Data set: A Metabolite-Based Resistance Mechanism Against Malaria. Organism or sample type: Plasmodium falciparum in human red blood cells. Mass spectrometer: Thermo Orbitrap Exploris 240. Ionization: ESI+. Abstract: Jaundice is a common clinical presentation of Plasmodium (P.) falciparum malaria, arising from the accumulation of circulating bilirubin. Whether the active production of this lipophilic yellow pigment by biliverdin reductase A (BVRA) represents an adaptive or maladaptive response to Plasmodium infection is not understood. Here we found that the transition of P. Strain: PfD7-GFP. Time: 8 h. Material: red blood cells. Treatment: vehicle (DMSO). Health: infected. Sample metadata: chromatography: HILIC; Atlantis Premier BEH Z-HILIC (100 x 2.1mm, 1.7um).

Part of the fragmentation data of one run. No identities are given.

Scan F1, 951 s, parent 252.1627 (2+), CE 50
strong (>30%): 84.081 117.103
medium (5-30%): 100.076 375.223 169.097 129.103 84.045 67.054 58.065 116.896 140.132 60.081 174.603 130.613 425.330

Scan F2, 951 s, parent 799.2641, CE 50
strong (>30%): 767.441 654.351 792.139 459.249 449.257

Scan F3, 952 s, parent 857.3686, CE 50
strong (>30%): 790.484 854.503

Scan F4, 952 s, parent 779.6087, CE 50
strong (>30%): 641.390 446.338 757.976 427.989 416.807 477.195 680.433 416.125 772.293 422.049 437.979 443.959 510.828 576.030 519.013 574.010 669.653

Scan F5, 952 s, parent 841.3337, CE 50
strong (>30%): 654.357 767.439 553.309 768.451 749.443 820.488 467.189 655.361
medium (5-30%): 524.249 656.371 772.429 637.328 554.297 538.223 750.432 726.393 773.438 536.285

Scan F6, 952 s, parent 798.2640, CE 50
strong (>30%): 767.445 643.813 577.708

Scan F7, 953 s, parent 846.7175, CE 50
strong (>30%): 654.363 535.992

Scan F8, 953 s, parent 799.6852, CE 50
strong (>30%): 797.580 654.358 553.315 707.969 772.418

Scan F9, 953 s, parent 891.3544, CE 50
strong (>30%): 654.353 767.442 553.312 768.443 655.360 866.514 400.164 820.484 554.284 656.366 538.229
medium (5-30%): 772.928 772.431 467.189 524.249 637.329 775.445 412.222

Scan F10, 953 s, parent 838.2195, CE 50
strong (>30%): 110.071 129.102
medium (5-30%): 120.080 109.750

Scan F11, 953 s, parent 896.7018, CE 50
strong (>30%): 654.361 767.450 866.503 553.311 591.759 413.184
medium (5-30%): 426.440

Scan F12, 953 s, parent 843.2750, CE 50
strong (>30%): 840.661 767.442 654.357 840.452 553.304

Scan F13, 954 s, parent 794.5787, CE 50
strong (>30%): 110.071 228.434 115.765 212.315 93.722 193.832

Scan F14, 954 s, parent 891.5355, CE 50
strong (>30%): 654.361 767.446 553.312 655.366 768.445 772.433 637.326 546.258 820.484 467.183 851.468 772.943 769.450 828.439 554.289
medium (5-30%): 843.322 813.427 742.412

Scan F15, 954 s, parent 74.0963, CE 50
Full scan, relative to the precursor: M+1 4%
strong (>30%): 74.096
medium (5-30%): 46.065

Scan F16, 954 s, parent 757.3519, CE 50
strong (>30%): 654.359 553.308 467.185
medium (5-30%): 538.226 693.382 636.847 729.408 749.447 637.328 400.159 449.256 737.395 600.310 592.334

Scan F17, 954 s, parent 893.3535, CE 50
strong (>30%): 767.446 654.361 820.488 467.190 554.281 520.221 769.440 889.056 624.076

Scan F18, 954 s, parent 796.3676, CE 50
strong (>30%): 767.452 654.365 635.331

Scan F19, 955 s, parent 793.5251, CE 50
strong (>30%): 228.429 94.541 110.071 94.519 524.071

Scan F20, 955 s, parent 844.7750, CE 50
strong (>30%): 595.618 413.879 592.035

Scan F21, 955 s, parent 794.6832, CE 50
strong (>30%): 110.071 120.081 206.074 306.157

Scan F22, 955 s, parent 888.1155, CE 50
strong (>30%): 476.056 479.654

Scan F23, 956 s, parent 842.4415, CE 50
strong (>30%): 767.448 654.356 485.707 840.455

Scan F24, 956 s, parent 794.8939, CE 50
strong (>30%): 110.072 208.835 478.997 503.081 424.815

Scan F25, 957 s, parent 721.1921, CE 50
strong (>30%): 654.366

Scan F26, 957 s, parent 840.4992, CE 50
strong (>30%): 654.359 767.446 553.313 749.449 699.423 538.223 506.236 608.341

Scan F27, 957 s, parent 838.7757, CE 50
strong (>30%): 110.071 129.103 120.081
medium (5-30%): 795.438

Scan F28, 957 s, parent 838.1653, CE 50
strong (>30%): 110.072 200.172
medium (5-30%): 118.199 94.273 147.093

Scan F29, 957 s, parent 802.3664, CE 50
strong (>30%): 802.426 982.575 953.879

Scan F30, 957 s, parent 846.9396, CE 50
strong (>30%): 654.356 767.437 483.757

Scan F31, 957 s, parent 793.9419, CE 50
strong (>30%): 110.071 554.501 366.153 115.070 145.092 306.299 86.954

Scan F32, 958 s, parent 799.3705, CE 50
strong (>30%): 767.448 654.353 467.191 524.241 693.378

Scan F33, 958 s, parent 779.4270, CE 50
strong (>30%): 514.868

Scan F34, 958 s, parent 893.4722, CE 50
strong (>30%): 654.368 767.439 400.164 866.520 655.364 835.436 553.305 869.784 524.247

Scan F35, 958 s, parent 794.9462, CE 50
strong (>30%): 84.081 110.071 228.413 118.790 110.818 128.582 90.260 300.447 190.314

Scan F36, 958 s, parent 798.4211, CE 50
strong (>30%): 797.839 975.513

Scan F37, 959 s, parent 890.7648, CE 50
strong (>30%): 767.443 654.359 768.448 553.311 866.508 655.359 820.473 772.427
medium (5-30%): 749.443 637.330 656.366 524.247 538.228 867.499 467.190 795.415 693.384 441.194

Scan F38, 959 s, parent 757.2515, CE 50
strong (>30%): 654.356 553.309 636.850 637.329 755.401 471.259 466.280 445.209 467.192 536.278 693.371 655.367
medium (5-30%): 554.290 533.793 538.215

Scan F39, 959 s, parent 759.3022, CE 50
strong (>30%): 759.302 654.360

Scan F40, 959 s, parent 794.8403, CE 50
strong (>30%): 110.072 228.434 340.364 102.184 379.736

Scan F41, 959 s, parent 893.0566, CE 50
strong (>30%): 767.446 829.418 654.358 768.450 749.454 655.365 560.518

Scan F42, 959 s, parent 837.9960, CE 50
strong (>30%): 110.072 129.103 238.242
medium (5-30%): 224.947

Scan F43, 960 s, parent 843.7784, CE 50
strong (>30%): 767.444 654.367 768.459 777.956 806.429 417.205

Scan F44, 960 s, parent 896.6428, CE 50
strong (>30%): 767.442 553.313 654.371 655.357 811.399 619.129 440.201 524.242

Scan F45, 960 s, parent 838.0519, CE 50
strong (>30%): 3989.244 871.648 1653.187 2024.333

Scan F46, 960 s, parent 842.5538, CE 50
strong (>30%): 767.438 795.430 749.447

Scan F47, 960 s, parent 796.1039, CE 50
strong (>30%): 796.853 823.873 1685.066 1359.716 1452.422

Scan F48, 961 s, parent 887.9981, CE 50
strong (>30%): 451.995

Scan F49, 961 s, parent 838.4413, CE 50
strong (>30%): 110.071 120.080 129.101 187.087 754.424
medium (5-30%): 208.155

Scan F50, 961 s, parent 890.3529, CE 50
strong (>30%): 767.440 654.357 768.454 637.334 467.188 772.430 866.508 553.313 749.446 813.421
medium (5-30%): 820.482 524.249 554.301 655.359 538.225 854.469 546.259 528.247

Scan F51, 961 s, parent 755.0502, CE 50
strong (>30%): 553.186 144.065 304.678 389.652

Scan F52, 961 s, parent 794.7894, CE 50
strong (>30%): 84.081 110.071 543.688 399.213 86.096

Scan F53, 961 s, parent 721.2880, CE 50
strong (>30%): 714.874 690.033 564.745

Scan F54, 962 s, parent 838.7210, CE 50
strong (>30%): 581.011 446.399 666.209 570.584 749.717 418.245 803.178 683.754 506.624 625.632 436.978 418.642 474.568

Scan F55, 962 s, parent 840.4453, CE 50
strong (>30%): 767.445 654.359 553.310 836.062 820.481 804.434 420.520 655.353 520.288

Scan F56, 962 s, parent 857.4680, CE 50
strong (>30%): 478.633

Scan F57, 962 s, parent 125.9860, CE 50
strong (>30%): 108.045 112.768 93.284

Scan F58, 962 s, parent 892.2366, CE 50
strong (>30%): 767.444 654.361 866.509 750.427 806.189 568.286

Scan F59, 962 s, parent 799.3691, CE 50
strong (>30%): 654.356 767.441 726.393 792.411 524.247 585.658 412.225
medium (5-30%): 637.341 515.634 414.426

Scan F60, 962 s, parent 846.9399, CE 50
strong (>30%): 654.362 767.440 553.306 458.012 610.077 459.336

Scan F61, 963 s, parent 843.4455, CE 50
strong (>30%): 767.448 654.357 553.312 813.397 709.892 685.361 624.333 749.444

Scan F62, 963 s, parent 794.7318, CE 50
strong (>30%): 110.072 228.430 120.080 102.014 117.216

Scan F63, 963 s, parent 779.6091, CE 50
strong (>30%): 443.261 453.136

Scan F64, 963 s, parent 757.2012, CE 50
strong (>30%): 654.362 553.310 621.349 619.320 655.361 467.190 637.319 626.830 696.377 593.334 749.445

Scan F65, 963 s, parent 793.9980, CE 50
strong (>30%): 228.429 584.453 110.072

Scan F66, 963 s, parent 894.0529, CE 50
strong (>30%): 654.360 767.441 751.893 644.665

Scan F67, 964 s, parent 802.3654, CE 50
strong (>30%): 674.109 406.285

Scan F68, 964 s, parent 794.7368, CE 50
strong (>30%): 110.072 84.081 163.087 168.888 638.671 143.167 203.909 445.883

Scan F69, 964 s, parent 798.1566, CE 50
strong (>30%): 767.438 792.482 699.712 538.235

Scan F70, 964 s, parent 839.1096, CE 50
strong (>30%): 110.071 129.102
medium (5-30%): 120.081 136.076

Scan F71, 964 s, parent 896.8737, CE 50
strong (>30%): 654.359 767.447

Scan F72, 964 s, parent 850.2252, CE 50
strong (>30%): 767.432 654.354 656.361 554.778

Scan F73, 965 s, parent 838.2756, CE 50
strong (>30%): 110.071 129.102
medium (5-30%): 199.864 137.911

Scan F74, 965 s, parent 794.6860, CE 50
strong (>30%): 228.427 110.071 212.396 232.698 126.300
